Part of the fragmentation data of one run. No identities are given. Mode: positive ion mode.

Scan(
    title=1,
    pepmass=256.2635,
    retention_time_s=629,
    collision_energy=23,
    Mz=np.array([256.263]),
    int=np.array([1.00])
)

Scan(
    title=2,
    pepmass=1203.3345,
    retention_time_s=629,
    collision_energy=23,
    Mz=np.array([149.044,167.056,221.084,222.085,223.082,225.043,226.043,239.094,240.095,241.092,281.051,283.048,295.102,296.105,299.062,300.061,301.061,341.018,342.017,355.070,356.070,357.067,359.029,360.029,361.026,369.121,415.036,416.037,417.036,429.088,430.089,431.088,503.109,504.109,505.106,531.827]),
    int=np.array([0.23,0.13,0.60,0.13,0.05,0.30,0.05,0.54,0.10,0.05,0.34,0.09,0.20,0.08,0.72,0.21,0.09,0.12,0.05,1.00,0.40,0.30,0.41,0.09,0.08,0.08,0.21,0.12,0.11,0.64,0.35,0.26,0.13,0.11,0.08,0.05])
)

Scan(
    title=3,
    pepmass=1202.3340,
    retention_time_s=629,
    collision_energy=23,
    Mz=np.array([137.030,149.045,167.056,221.084,225.042,239.095,281.051,285.008,295.103,299.062,341.018,347.707,355.070,356.070,359.029,369.123,400.984,406.001,415.036,429.089,430.092,436.886,489.055,497.028,503.108,528.180]),
    int=np.array([0.04,0.17,0.10,0.57,0.32,0.38,0.27,0.04,0.17,0.63,0.14,0.05,1.00,0.07,0.35,0.12,0.04,0.04,0.32,0.95,0.04,0.05,0.05,0.04,0.23,0.04])
)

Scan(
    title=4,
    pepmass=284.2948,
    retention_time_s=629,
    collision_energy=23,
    Mz=np.array([284.295]),
    int=np.array([1.00])
)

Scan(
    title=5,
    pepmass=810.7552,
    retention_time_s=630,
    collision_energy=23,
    Mz=np.array([102.128,106.941,136.162,154.020,184.073,185.806,207.998,257.989,320.773,374.065,416.419,611.658,678.911,751.524]),
    int=np.array([1.00,0.07,0.07,0.07,0.36,0.07,0.11,0.07,0.07,0.07,0.07,0.07,0.07,0.09])
)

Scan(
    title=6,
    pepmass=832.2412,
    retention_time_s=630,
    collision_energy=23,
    Mz=np.array([91.944,167.055,184.074,193.096,202.089,221.084,225.043,229.873,239.095,281.051,299.062,325.206,355.070,355.096,359.028,398.993,405.841,415.038,429.088,503.107,601.430,714.140,745.478]),
    int=np.array([0.05,0.05,0.07,0.06,0.09,0.21,0.07,0.06,0.14,0.11,0.35,0.05,1.00,0.09,0.07,0.04,0.05,0.19,0.17,0.07,0.05,0.05,0.06])
)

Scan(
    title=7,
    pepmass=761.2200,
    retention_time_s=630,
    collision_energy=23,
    Mz=np.array([107.102,140.957,184.073,185.077,194.911,239.095,281.051,299.062,300.062,301.061,302.060,355.070,356.072,357.070,360.030,416.036,418.036,429.089,430.090,431.086,432.088,505.106,506.107,530.723,560.347]),
    int=np.array([0.02,0.02,1.00,0.06,0.02,0.02,0.03,0.09,0.06,0.05,0.03,0.02,0.04,0.04,0.03,0.02,0.02,0.02,0.03,0.04,0.05,0.03,0.05,0.02,0.02])
)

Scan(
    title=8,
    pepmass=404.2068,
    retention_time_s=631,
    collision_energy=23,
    Mz=np.array([65.030,71.894,97.037,98.853,126.121,141.072,146.998,184.051,235.969,264.760,350.175]),
    int=np.array([0.78,0.84,1.00,0.82,0.94,0.88,0.75,0.72,0.82,0.90,0.89])
)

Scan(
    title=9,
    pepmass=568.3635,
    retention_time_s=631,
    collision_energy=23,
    Mz=np.array([162.899,267.085,419.142,483.273]),
    int=np.array([0.52,0.57,0.57,1.00])
)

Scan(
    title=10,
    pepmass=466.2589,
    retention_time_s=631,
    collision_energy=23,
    Mz=np.array([61.039,98.861,206.030,287.204,291.167,458.777]),
    int=np.array([0.97,1.00,0.93,0.80,0.90,0.93])
)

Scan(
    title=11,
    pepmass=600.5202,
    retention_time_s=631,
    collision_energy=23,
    Mz=np.array([114.919,150.035,196.807,202.089,391.394,485.919,494.883]),
    int=np.array([0.58,0.54,0.59,1.00,0.63,0.84,0.64])
)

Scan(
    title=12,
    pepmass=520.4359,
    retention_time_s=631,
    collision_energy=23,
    Mz=np.array([103.133,135.832,237.857,435.378,467.985,475.318]),
    int=np.array([0.79,0.67,0.71,0.63,1.00,0.64])
)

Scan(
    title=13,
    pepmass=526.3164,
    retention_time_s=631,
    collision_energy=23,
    Mz=np.array([64.882,140.874,163.908,202.087,219.057,299.042,327.202,441.224]),
    int=np.array([0.57,0.53,0.54,0.58,0.53,0.57,1.00,0.91])
)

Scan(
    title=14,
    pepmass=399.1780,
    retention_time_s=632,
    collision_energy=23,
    Mz=np.array([116.107,134.117,380.352,381.355,399.178]),
    int=np.array([0.01,0.02,0.01,0.01,1.00])
)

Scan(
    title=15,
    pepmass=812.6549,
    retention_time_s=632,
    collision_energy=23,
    Mz=np.array([85.909,102.128,132.934,184.073,190.024,207.998,487.423,527.729,586.893,605.551,627.535,681.147]),
    int=np.array([0.07,0.17,0.06,0.30,0.07,1.00,0.08,0.07,0.07,0.24,0.27,0.06])
)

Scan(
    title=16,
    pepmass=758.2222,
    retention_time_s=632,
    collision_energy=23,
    Mz=np.array([133.049,149.045,167.056,184.044,184.073,221.084,225.043,239.095,281.051,295.104,296.735,299.062,341.018,355.070,355.092,359.028,415.037,429.088,503.107,577.718,581.693,690.090,758.222]),
    int=np.array([0.02,0.08,0.06,0.03,0.35,0.20,0.08,0.21,0.38,0.09,0.03,1.00,0.14,0.43,0.04,0.46,0.47,0.66,0.56,0.03,0.03,0.04,0.06])
)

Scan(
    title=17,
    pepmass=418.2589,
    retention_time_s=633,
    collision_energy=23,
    Mz=np.array([97.939,144.857,158.904,184.973,210.022,241.044,253.153,418.259]),
    int=np.array([0.91,0.70,0.76,0.70,0.99,0.79,0.84,1.00])
)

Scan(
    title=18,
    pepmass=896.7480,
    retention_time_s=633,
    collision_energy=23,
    Mz=np.array([102.128,181.140,184.074,202.089,207.998,501.263,599.502,603.538,809.987,841.518,892.630,896.741]),
    int=np.array([0.54,0.04,0.06,0.07,0.07,0.04,0.08,0.05,0.05,0.05,0.05,1.00])
)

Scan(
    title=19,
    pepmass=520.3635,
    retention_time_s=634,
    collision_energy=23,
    Mz=np.array([83.063,87.948,153.890,184.883,264.269,287.189,343.126]),
    int=np.array([0.85,0.81,0.88,1.00,0.95,0.85,0.86])
)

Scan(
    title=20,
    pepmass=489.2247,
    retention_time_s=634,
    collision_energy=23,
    Mz=np.array([126.944,231.136,265.924,377.188,409.817,412.942,418.996,433.250,489.225]),
    int=np.array([0.01,0.01,0.01,0.01,0.01,0.01,0.02,0.03,1.00])
)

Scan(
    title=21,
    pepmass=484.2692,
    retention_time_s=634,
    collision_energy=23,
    Mz=np.array([51.926,71.086,77.933,83.986,89.060,133.086,144.026,177.112,209.117,293.337,323.101,327.203,337.958,399.178,467.359,484.275]),
    int=np.array([0.05,0.10,0.07,0.06,0.12,0.13,0.06,0.10,0.10,0.05,0.05,0.09,0.05,0.16,0.14,1.00])
)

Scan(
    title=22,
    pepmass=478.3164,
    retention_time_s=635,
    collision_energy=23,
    Mz=np.array([103.911,111.915,275.151,387.930]),
    int=np.array([0.80,1.00,0.89,0.94])
)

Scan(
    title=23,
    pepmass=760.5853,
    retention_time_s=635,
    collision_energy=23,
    Mz=np.array([121.865,149.045,184.073,221.085,225.044,239.095,240.095,281.051,282.053,283.049,295.102,299.062,300.062,301.058,341.019,343.015,355.070,356.070,357.068,359.027,360.028,361.027,415.037,416.037,417.034,429.091,430.090,431.087,432.088,503.109,504.108,505.105,506.108,582.423,693.021,760.584]),
    int=np.array([0.03,0.07,1.00,0.07,0.04,0.06,0.03,0.12,0.09,0.07,0.04,0.29,0.16,0.18,0.03,0.03,0.10,0.09,0.08,0.04,0.04,0.08,0.10,0.06,0.11,0.13,0.07,0.18,0.03,0.06,0.09,0.20,0.05,0.03,0.03,0.19])
)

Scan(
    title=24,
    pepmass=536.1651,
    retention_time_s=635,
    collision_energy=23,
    Mz=np.array([79.934,95.004,109.099,109.917,162.145,281.052,299.062,328.880,359.028,415.037,503.109,519.593]),
    int=np.array([0.23,0.23,0.20,0.24,0.22,0.58,1.00,0.24,0.28,0.28,0.55,0.23])
)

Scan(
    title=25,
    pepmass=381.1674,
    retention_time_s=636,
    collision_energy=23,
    Mz=np.array([225.182,381.167]),
    int=np.array([0.01,1.00])
)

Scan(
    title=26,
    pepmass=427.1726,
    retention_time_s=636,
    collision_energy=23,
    Mz=np.array([73.926,203.228,242.724,273.139,379.047,379.401,427.173]),
    int=np.array([0.03,0.02,0.03,0.03,0.03,0.02,1.00])
)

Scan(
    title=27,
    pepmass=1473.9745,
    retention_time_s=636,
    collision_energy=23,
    Mz=np.array([278.941,473.803,498.906,575.505,603.531,713.314,748.002,804.304,853.440,871.446,881.467,899.476,900.490,1037.795,1473.972]),
    int=np.array([0.07,0.04,0.03,0.07,0.05,0.04,0.03,0.04,0.09,0.26,0.13,0.29,0.03,0.04,1.00])
)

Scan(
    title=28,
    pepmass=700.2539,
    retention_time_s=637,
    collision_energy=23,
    Mz=np.array([102.128,138.915,215.192,238.816,241.021,295.104,296.104,409.008,424.447,466.909,510.461,557.467,677.789]),
    int=np.array([1.00,0.34,0.39,0.29,0.33,0.50,0.38,0.44,0.36,0.38,0.45,0.45,0.35])
)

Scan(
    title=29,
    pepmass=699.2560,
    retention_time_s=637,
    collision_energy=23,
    Mz=np.array([90.007,102.128,221.085,345.719,347.095,397.332,425.362,453.393,481.426,509.456,537.489,643.587,679.369,680.765]),
    int=np.array([0.16,1.00,0.18,0.15,0.14,0.41,0.21,0.16,0.21,0.56,0.26,0.22,0.14,0.13])
)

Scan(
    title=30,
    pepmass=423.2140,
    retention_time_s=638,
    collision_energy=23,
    Mz=np.array([52.473,78.906,83.647,89.060,142.444,233.726,234.624,326.438,423.214]),
    int=np.array([0.02,0.01,0.02,0.03,0.01,0.01,0.01,0.01,1.00])
)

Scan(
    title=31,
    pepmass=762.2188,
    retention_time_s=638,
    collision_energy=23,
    Mz=np.array([101.049,107.892,117.981,124.035,166.118,184.073,185.077,202.065,204.136,299.062,300.061,301.058,357.069,361.024,429.086,431.086,451.676,469.192,505.107,507.107,513.970,577.519,636.607,755.746]),
    int=np.array([0.04,0.03,0.04,0.04,0.04,1.00,0.16,0.07,0.04,0.07,0.06,0.09,0.06,0.05,0.05,0.08,0.05,0.04,0.06,0.05,0.04,0.17,0.04,0.07])
)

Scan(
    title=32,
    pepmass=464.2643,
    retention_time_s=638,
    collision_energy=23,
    Mz=np.array([51.972,52.925,78.068,96.898,120.969,129.996,131.928,134.881,436.706]),
    int=np.array([1.00,0.80,0.74,0.85,0.80,0.98,0.83,0.82,0.81])
)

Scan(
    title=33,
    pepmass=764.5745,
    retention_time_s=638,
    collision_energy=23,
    Mz=np.array([85.101,99.970,102.036,102.128,157.838,268.922,377.097,465.393,467.409,491.410,493.425,519.440,521.455,575.504,577.524,607.388,621.991,663.451,714.978]),
    int=np.array([0.05,0.04,0.04,1.00,0.04,0.04,0.05,0.21,0.06,0.12,0.15,0.05,0.13,0.06,0.08,0.10,0.05,0.27,0.05])
)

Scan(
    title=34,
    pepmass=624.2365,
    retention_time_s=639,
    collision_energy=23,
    Mz=np.array([121.044,241.938,295.103,460.850,470.385,583.971]),
    int=np.array([0.75,0.66,1.00,0.74,0.76,0.69])
)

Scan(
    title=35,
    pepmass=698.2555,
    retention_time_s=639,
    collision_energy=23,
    Mz=np.array([102.128,149.045,157.933,198.133,214.859,221.084,225.043,239.095,292.147,295.103,306.166,320.006,369.122,397.331,414.453,447.708,453.394,481.424,509.456,534.627,537.490,579.558]),
    int=np.array([0.84,0.23,0.22,0.21,0.23,0.67,0.46,0.82,0.21,0.92,0.20,0.21,1.00,0.29,0.20,0.20,0.25,0.40,0.72,0.21,0.55,0.24])
)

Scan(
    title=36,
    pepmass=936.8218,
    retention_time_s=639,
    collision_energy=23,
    Mz=np.array([278.894,425.413,436.122,443.227,522.776,605.550,619.529,864.737]),
    int=np.array([0.22,0.27,0.25,0.25,0.25,1.00,0.35,0.28])
)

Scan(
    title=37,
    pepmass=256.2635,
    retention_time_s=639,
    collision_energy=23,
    Mz=np.array([256.263]),
    int=np.array([1.00])
)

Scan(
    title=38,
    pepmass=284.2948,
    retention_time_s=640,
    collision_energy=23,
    Mz=np.array([284.295]),
    int=np.array([1.00])
)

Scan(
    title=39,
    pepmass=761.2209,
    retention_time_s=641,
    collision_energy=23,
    Mz=np.array([149.045,184.073,185.077,251.909,283.049,299.062,300.063,301.060,347.002,355.069,357.069,361.027,416.035,430.089,431.088,432.088,503.105,504.108,505.107,506.107,548.256]),
    int=np.array([0.03,1.00,0.05,0.02,0.04,0.11,0.08,0.06,0.03,0.04,0.04,0.03,0.03,0.07,0.03,0.03,0.03,0.05,0.05,0.07,0.04])
)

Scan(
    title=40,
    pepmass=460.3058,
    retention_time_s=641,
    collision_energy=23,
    Mz=np.array([76.904,79.013,85.870,307.837,350.877,358.993,427.429]),
    int=np.array([0.79,0.88,0.89,0.80,0.83,0.98,1.00])
)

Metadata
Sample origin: Homo sapiens
Instrument: Thermo Orbitrap Exploris 240
Study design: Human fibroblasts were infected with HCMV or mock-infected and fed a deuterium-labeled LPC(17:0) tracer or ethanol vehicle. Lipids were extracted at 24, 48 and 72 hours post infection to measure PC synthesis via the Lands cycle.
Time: 24 hours post infection
Strain: HFF-hTERT fibroblasts
Treatment: mock infection
Material: cultured fibroblast cells
Data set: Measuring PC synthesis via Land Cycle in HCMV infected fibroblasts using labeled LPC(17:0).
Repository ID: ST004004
